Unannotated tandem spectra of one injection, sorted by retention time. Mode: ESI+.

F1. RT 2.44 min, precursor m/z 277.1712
strong (>30%): 86.097 125.071 167.081 183.147 212.104 229.153
medium (5-30%): 70.065 97.072 110.025 122.061 126.075 149.075 154.105 184.114 195.078 211.147 239.138 263.143

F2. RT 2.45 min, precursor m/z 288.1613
strong (>30%): 110.072 178.130 223.152
medium (5-30%): 81.040 84.081 86.095 98.054 107.056 116.072 120.079 151.089 155.088 170.054 179.136 206.131 224.165 251.155 252.098

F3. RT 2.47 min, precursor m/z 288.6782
strong (>30%): 110.071 178.134 223.157
medium (5-30%): 86.091 95.057 111.070 116.067 158.063 162.022 180.082 181.083 199.094 204.098 206.132 224.165 229.152 242.029 251.158

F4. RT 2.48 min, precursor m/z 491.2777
strong (>30%): 229.153
medium (5-30%): 116.069 136.076 183.149 217.133 218.127 235.141 236.146 245.127 255.123 263.129 382.142 418.701
weak (<5%): 166.014 170.059 233.125 251.148 306.143

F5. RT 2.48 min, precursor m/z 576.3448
strong (>30%): 211.143 223.156 251.153 326.208
medium (5-30%): 110.072 138.067 166.063 178.133 183.152 212.152 224.158 229.152 245.133 252.150 324.217 327.212 432.097 461.286

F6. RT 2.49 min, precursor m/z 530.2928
strong (>30%): 229.155 230.158
medium (5-30%): 70.062 120.081 127.086 155.082 184.158 196.056 217.130 217.262 218.129 231.161 245.138 286.171 302.143 341.975 433.702 461.026

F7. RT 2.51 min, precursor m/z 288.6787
strong (>30%): 110.072 178.135 223.155 251.150
medium (5-30%): 70.063 95.061 116.073 149.106 174.050 179.139 180.123 206.131 224.162
weak (<5%): 83.057 93.050 117.074 122.064 229.155

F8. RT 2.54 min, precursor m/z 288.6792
strong (>30%): 110.071 116.069 178.133 223.154
medium (5-30%): 70.064 83.061 86.091 93.044 95.059 111.073 138.068 155.088 161.106 179.131 206.127 224.156 233.148 251.150

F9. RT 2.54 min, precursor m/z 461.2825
strong (>30%): 169.135 197.127 263.138 360.194
medium (5-30%): 70.063 98.056 126.056 191.099 195.113 213.129 251.148 264.143 287.131 342.175 361.191 362.191 364.223 392.175

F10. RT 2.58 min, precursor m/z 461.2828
strong (>30%): 169.134 263.139 264.143 360.192 364.218
medium (5-30%): 98.060 166.087 170.135 183.147 197.129 213.119 251.148 253.090 265.145 279.097 318.220 348.186 361.196

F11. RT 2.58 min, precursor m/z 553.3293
strong (>30%): 229.155 326.206
medium (5-30%): 70.061 86.097 128.073 183.143 200.143 206.143 211.144 212.108 235.118 245.126 325.140 327.218 328.184 344.174 439.207 541.268

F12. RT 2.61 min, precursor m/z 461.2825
strong (>30%): 263.140 360.191
medium (5-30%): 70.063 98.058 126.054 140.153 169.135 197.128 217.130 223.147 251.137 264.141 265.152 335.125 359.111 361.196 364.228
weak (<5%): 110.071

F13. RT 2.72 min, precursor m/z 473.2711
strong (>30%): 229.155
medium (5-30%): 70.064 183.152 215.134 217.133 230.153 245.127
weak (<5%): 247.045 248.060

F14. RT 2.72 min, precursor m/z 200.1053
strong (>30%): 159.069 172.076 184.076 185.081 200.105
medium (5-30%): 130.066 146.093 157.966 158.068 160.080 162.054 163.054 167.074 168.083 170.057 174.050 183.969 198.082

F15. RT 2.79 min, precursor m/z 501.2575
strong (>30%): 155.080 213.086 230.114
medium (5-30%): 70.065 133.061 136.076 183.150 217.130 231.115 233.131 240.174 245.129 252.136 261.124 301.189 302.152 337.222 338.233

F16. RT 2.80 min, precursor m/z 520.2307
strong (>30%): 391.689 394.201 463.214 475.727 476.230
medium (5-30%): 136.076 272.134 281.135 319.154 339.163 372.188 394.695 422.202 422.687 454.715 456.206 511.721 517.235

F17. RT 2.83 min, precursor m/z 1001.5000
strong (>30%): 155.082 183.152 217.134 230.115 233.123 252.136 261.134 337.226 365.219 594.326 595.320 1001.504
medium (5-30%): 120.081 213.082 245.122 253.141 476.272 772.389

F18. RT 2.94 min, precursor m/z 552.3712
strong (>30%): 211.145 229.154
medium (5-30%): 183.151 194.071 212.154 230.121 306.212 324.233 365.212
weak (<5%): 155.080 177.065 287.293 332.127 342.249 432.202 501.255

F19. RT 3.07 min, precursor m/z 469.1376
strong (>30%): 246.067
medium (5-30%): 174.075 198.132 199.066 206.060 214.079 215.165 229.160 235.147 239.122 240.079 244.046 244.176 247.061 261.124 298.055 375.121 389.390

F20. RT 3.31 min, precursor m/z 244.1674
strong (>30%): 159.069 244.169
medium (5-30%): 156.081 158.063 160.056 161.090 170.062 172.074 173.078 174.061 175.054 184.077 185.089 186.083 216.098 242.159
weak (<5%): 145.059 162.062

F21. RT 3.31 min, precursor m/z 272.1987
strong (>30%): 270.184 272.200
medium (5-30%): 90.039 157.990 159.066 160.072 168.081 172.074 175.061 184.077 185.080 206.060 216.849 254.990 257.153
weak (<5%): 173.076 179.055 263.746

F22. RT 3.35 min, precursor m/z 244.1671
strong (>30%): 159.066 244.170
medium (5-30%): 158.063 172.079 173.083 185.086 210.088
weak (<5%): 120.045 130.068 145.048 160.069 168.073 184.092 198.092 216.108 226.251 242.148

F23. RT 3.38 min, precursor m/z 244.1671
strong (>30%): 159.067 244.170
medium (5-30%): 132.042 147.066 158.059 160.072 162.062 172.077 174.079 185.078 186.100 207.053 216.093 242.152
weak (<5%): 103.052 146.063 184.080 197.084

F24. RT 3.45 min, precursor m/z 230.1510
strong (>30%): 159.067 168.081 184.076 185.083 186.087 228.140
medium (5-30%): 110.976 130.064 147.066 158.055 162.046 172.074 173.076 175.065 182.096 183.071 199.103 217.093

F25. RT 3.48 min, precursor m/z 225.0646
strong (>30%): 179.060 180.068 207.057
medium (5-30%): 152.048 153.045 181.080 197.076 212.057
weak (<5%): 184.063 208.055

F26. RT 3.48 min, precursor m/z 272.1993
strong (>30%): 159.070 270.184 272.202
medium (5-30%): 160.071 172.075 184.075 185.087 207.060
weak (<5%): 153.039 168.082 170.063 175.061 186.087 224.066 227.110 230.925 236.117 244.177

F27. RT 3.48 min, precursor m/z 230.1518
strong (>30%): 159.065
medium (5-30%): 70.067 130.065 131.070 142.123 147.072 154.082 158.063 160.074 168.082 172.074 173.085 175.064 184.075 185.082 186.096 203.053 228.144

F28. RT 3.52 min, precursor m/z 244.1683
strong (>30%): 159.065 244.170
medium (5-30%): 160.074 172.078 184.073 242.156
weak (<5%): 121.101 130.063 146.055 154.065 158.063 168.073 173.080 180.183 183.061 186.092 200.111

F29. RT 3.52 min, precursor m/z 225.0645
strong (>30%): 179.060 180.067 207.056
medium (5-30%): 153.047 154.042 171.053 172.122 181.067 184.068 197.074 208.059 212.057 225.065
weak (<5%): 71.952 128.051 130.057 183.049

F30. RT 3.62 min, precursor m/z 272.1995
strong (>30%): 159.069 184.074 270.187 272.202
medium (5-30%): 172.076 173.081 185.084
weak (<5%): 125.154 130.065 146.055 160.070 168.082 177.040 186.074 187.094 188.071 207.056 256.051

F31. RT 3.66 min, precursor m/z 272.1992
strong (>30%): 159.068 272.203
medium (5-30%): 158.061 172.074 173.082 184.076 185.083 186.088 198.097 270.188
weak (<5%): 120.045 160.067 168.082 175.061 177.045 199.085 200.102 206.052

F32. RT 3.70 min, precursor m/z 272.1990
strong (>30%): 270.187 272.202
medium (5-30%): 159.068 160.072 172.076 173.083 175.062 184.076 185.077 186.089
weak (<5%): 129.070 158.058 187.093 198.091 207.059 212.097 224.270 228.105

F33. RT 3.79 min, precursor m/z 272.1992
strong (>30%): 159.067 172.074 270.187 272.202
medium (5-30%): 184.074 185.080 186.087
weak (<5%): 130.069 146.062 160.068 168.083 173.077 188.069 198.093

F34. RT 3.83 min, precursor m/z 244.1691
strong (>30%): 159.068 184.074 244.170
medium (5-30%): 160.073 172.076 173.080 185.083 186.086 242.153
weak (<5%): 168.083

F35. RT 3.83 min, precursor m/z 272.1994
strong (>30%): 159.068 270.185 272.200
medium (5-30%): 160.072 172.074 173.079 184.076 185.082 186.085
weak (<5%): 158.866 168.081 169.083 198.083 201.113

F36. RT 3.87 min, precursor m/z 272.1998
strong (>30%): 159.068 270.186 272.202
medium (5-30%): 160.073 168.082 172.074 175.056 184.075 185.085 186.091
weak (<5%): 158.065 169.083 173.075 183.071 187.093 199.093

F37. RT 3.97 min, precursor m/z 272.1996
strong (>30%): 159.068 270.186 272.202
medium (5-30%): 160.072 172.075 173.080 184.074 185.082 186.089
weak (<5%): 130.064 168.078 175.063 183.070 198.090

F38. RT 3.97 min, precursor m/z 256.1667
strong (>30%): 147.066 159.068 172.076 175.066 184.071 186.063 256.165
medium (5-30%): 130.923 161.050 168.081 174.067 185.086 198.914 200.066 212.079 222.080 226.126 253.953

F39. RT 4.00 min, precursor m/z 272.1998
strong (>30%): 159.068 270.185 272.201
medium (5-30%): 160.070 172.075 173.079 184.076 185.083
weak (<5%): 175.058 186.088 198.091

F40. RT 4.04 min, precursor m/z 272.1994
strong (>30%): 159.068 270.186 272.202
medium (5-30%): 160.074 172.075 184.075 185.081 186.086
weak (<5%): 130.062 145.050 168.083 173.080 175.058 183.064 199.095

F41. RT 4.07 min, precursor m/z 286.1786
strong (>30%): 159.067 172.074 184.077 198.094 286.180
medium (5-30%): 147.066 162.056 173.085 175.061 183.069 186.058 188.071 200.098 201.077 202.090 216.098 270.196 284.197

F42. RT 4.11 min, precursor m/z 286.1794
strong (>30%): 159.068 172.076 175.061 184.074 186.059 198.093 284.201
medium (5-30%): 146.055 158.057 162.057 170.056 176.068 182.096 183.068 185.086 188.075 199.091 212.106

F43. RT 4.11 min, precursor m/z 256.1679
strong (>30%): 159.066 172.077 184.075 186.058 256.171
medium (5-30%): 160.075 162.054 171.979 173.080 175.063 185.086 188.071 198.087
weak (<5%): 91.058 168.083 182.087 189.077 201.086

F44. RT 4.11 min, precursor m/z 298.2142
strong (>30%): 159.069 298.216
medium (5-30%): 143.005 160.084 172.075 173.076 174.058 184.071 185.897 186.091 197.066 200.111 210.091 266.008 277.906 282.173 296.198

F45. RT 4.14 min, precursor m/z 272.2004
strong (>30%): 159.068 270.185 272.202
medium (5-30%): 160.072 168.082 172.075 184.076 185.081 186.088
weak (<5%): 173.081 198.092 199.095

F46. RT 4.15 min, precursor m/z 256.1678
strong (>30%): 159.070 172.074 175.063 184.076 185.081 256.169
medium (5-30%): 119.071 139.054 146.062 160.072 169.082 173.076 176.057 177.056 186.068 188.068 189.077 201.079

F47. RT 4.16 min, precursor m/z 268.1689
strong (>30%): 159.067 184.075 185.083
medium (5-30%): 168.078 172.074 186.091 198.090
weak (<5%): 183.067

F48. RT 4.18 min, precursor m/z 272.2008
strong (>30%): 159.067 270.186 272.202
medium (5-30%): 160.072 172.076 173.079 184.076 185.082 186.088
weak (<5%): 168.079 187.095 198.092

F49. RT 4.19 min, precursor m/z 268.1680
strong (>30%): 159.068 184.076 185.083
medium (5-30%): 168.079 172.076 186.089 198.092

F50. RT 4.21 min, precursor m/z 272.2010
strong (>30%): 159.068 270.186 272.202
medium (5-30%): 160.071 172.076 184.075 185.081 186.089
weak (<5%): 168.079 173.080 198.092

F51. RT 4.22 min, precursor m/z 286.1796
strong (>30%): 159.066 184.074 284.199 286.183
medium (5-30%): 146.061 158.060 160.072 162.055 172.075 175.063 183.067 185.082 186.083 188.069 198.092 199.094 212.104 226.116

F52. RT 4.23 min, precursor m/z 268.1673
strong (>30%): 159.068 184.075 185.083
medium (5-30%): 168.080 172.074 186.089 198.090
weak (<5%): 173.081

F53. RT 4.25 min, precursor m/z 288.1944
strong (>30%): 159.067 286.184 288.196
medium (5-30%): 158.061 160.072 162.053 172.075 173.075 174.054 175.061 184.075 186.087 188.074 198.088 240.142
weak (<5%): 199.095 202.087 212.102

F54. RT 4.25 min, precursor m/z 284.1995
strong (>30%): 159.068 172.073 175.063 184.074 186.063 188.074 198.089 284.202
medium (5-30%): 84.959 145.047 156.073 160.072 162.058 174.052 176.068 185.083 212.105 226.130

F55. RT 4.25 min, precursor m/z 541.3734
strong (>30%): 270.185 272.202
medium (5-30%): 271.189 273.199

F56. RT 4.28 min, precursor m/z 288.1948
strong (>30%): 159.067 286.183 288.196
medium (5-30%): 130.064 158.059 160.071 162.057 172.074 174.054 175.062 184.074 186.084 188.070 198.088 212.105
weak (<5%): 147.067 183.068 199.095

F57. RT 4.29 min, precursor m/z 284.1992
strong (>30%): 158.059 159.068 172.074 175.061 184.075 186.062 198.091 284.203
medium (5-30%): 130.062 146.052 156.075 161.082 168.078 176.067 183.069 185.078 199.089 212.109

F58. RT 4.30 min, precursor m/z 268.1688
strong (>30%): 159.067 184.075 185.082
medium (5-30%): 168.081 172.075 186.089 198.091 210.093 268.170

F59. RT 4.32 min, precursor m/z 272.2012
strong (>30%): 159.068 270.186 272.203
medium (5-30%): 160.072 172.076 184.076 185.083 186.089
weak (<5%): 168.081 173.081 198.091

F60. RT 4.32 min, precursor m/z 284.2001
strong (>30%): 159.066 183.067 184.075 185.078 186.053 198.092 212.111 284.201
medium (5-30%): 146.062 156.079 158.058 160.075 162.056 172.076 174.055 175.062 188.065 196.083

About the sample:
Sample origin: Pseudomonas aeruginosa
Instrument: microTOF LC
Preparation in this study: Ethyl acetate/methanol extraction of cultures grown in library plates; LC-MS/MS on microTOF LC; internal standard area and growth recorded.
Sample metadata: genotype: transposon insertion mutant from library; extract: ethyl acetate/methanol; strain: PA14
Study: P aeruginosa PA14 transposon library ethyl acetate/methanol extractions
